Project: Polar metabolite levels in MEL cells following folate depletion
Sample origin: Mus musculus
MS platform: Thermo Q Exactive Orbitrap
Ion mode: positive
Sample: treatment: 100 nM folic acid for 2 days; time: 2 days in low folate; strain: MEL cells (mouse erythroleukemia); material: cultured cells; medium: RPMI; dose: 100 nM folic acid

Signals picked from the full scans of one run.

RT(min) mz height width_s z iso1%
10.75 618.072 2.8e5 25 - -
10.75 482.996 2.1e5 14 - -
10.75 203.006 1.7e5 25 - -
10.75 268.102 1.7e5 21 - -
10.75 484.096 1.6e5 17 1 17
10.75 212.032 1.1e5 9 - -
10.75 270.064 1.1e5 14 - -
10.75 705.938 1.0e5 16 - -
10.75 222.097 7.7e4 25 - -
10.75 230.139 7.3e4 25 - -
10.77 283.018 6.0e5 16 1 8
10.79 176.961 3.9e5 12 - -
10.79 237.108 3.9e5 39 - -
10.79 306.094 3.2e5 15 1 12
10.79 142.948 3.1e5 14 - -
10.79 253.102 1.8e5 15 - -
10.79 618.323 1.8e5 21 - -
10.79 430.861 1.1e5 10 - -
10.79 196.081 1.1e5 14 - -
10.79 373.911 8.9e4 10 - -
10.80 263.053 1.0e5 15 - -
10.82 357.055 4.4e5 9 1 4
10.82 109.028 3.6e5 14 - -
10.82 248.087 3.4e5 16 - -
10.82 154.044 3.3e5 529 - -
10.82 618.198 2.6e5 23 - -
10.82 207.005 2.2e5 14 - -
10.82 275.934 1.9e5 17 - -
10.82 388.030 1.9e5 10 - -
10.82 158.154 1.9e5 541 - -
10.82 706.655 9.5e4 7 - -
10.82 708.511 8.9e4 34 - -
10.84 380.131 1.5e5 9 - -
10.86 171.005 2.3e5 14 - -
10.86 854.121 1.7e5 14 - -
10.86 244.029 1.2e5 25 - -
10.86 316.960 8.3e4 15 - -
10.86 269.211 7.9e4 53 - -
10.88 318.129 8.6e4 13 - -
10.90 260.196 6.5e5 16 1 14
10.90 725.926 2.4e5 16 - -
10.90 243.133 2.1e5 16 - -
10.90 741.902 1.9e5 14 - -
10.90 302.063 7.8e4 15 - -
10.90 342.102 7.3e4 23 - -
10.90 128.071 7.0e4 23 - -
10.92 270.952 9.4e4 10 - -
10.94 218.984 6.3e5 27 - -
10.94 225.015 2.9e5 16 - -
10.94 214.002 2.8e5 14 - -
10.94 152.070 2.3e5 18 - -
10.94 198.076 1.9e5 16 - -
10.94 663.994 1.9e5 9 - -
10.94 210.076 1.9e5 16 - -
10.94 746.097 1.8e5 16 - -
10.94 255.028 1.6e5 11 - -
10.94 195.968 1.5e5 23 - -
10.94 432.129 1.1e5 14 - -
10.94 340.010 9.6e4 10 - -
10.94 311.978 7.2e4 9 - -
10.94 275.041 7.2e4 9 - -
10.96 389.130 1.2e5 11 - -
10.98 338.341 8.4e5 173 - -
10.98 643.926 7.8e5 14 1 11
10.98 444.101 5.6e5 26 1 13
10.98 260.044 4.4e5 10 1 11
10.98 710.035 4.2e5 11 - -
10.98 617.948 3.8e5 30 - -
10.98 525.029 3.7e5 11 - -
10.98 428.106 3.6e5 11 1 16
10.98 123.040 3.4e5 18 - -
10.98 136.931 3.0e5 25 - -
10.98 567.931 2.6e5 16 - -
10.98 768.031 2.4e5 11 - -
10.98 563.960 2.4e5 11 - -
10.98 442.085 2.0e5 33 - -
10.98 436.342 1.7e5 523 - -
10.98 935.032 1.6e5 11 - -
10.98 229.199 1.5e5 199 - -
10.98 301.070 1.4e5 8 - -
10.98 290.063 1.4e5 16 - -
10.98 262.139 1.2e5 13 - -
10.98 419.106 1.2e5 32 - -
10.98 126.999 1.1e5 14 - -
10.98 507.694 9.6e4 13 - -
10.98 732.551 7.2e4 9 - -
11.00 447.067 2.3e5 13 - -
11.00 533.999 1.2e5 13 - -
11.00 316.994 8.5e4 11 - -
11.01 560.924 8.3e5 14 1 14
11.01 230.042 7.5e5 16 - -
11.01 139.018 6.1e5 23 - -
11.01 177.958 5.9e5 25 - -
11.01 601.952 4.3e5 14 - -
11.01 237.015 3.7e5 16 - -
11.01 551.952 3.6e5 18 - -
11.01 219.005 3.6e5 14 - -
11.01 567.969 2.7e5 18 - -
11.01 553.060 2.4e5 14 - -
11.01 198.097 2.1e5 14 - -
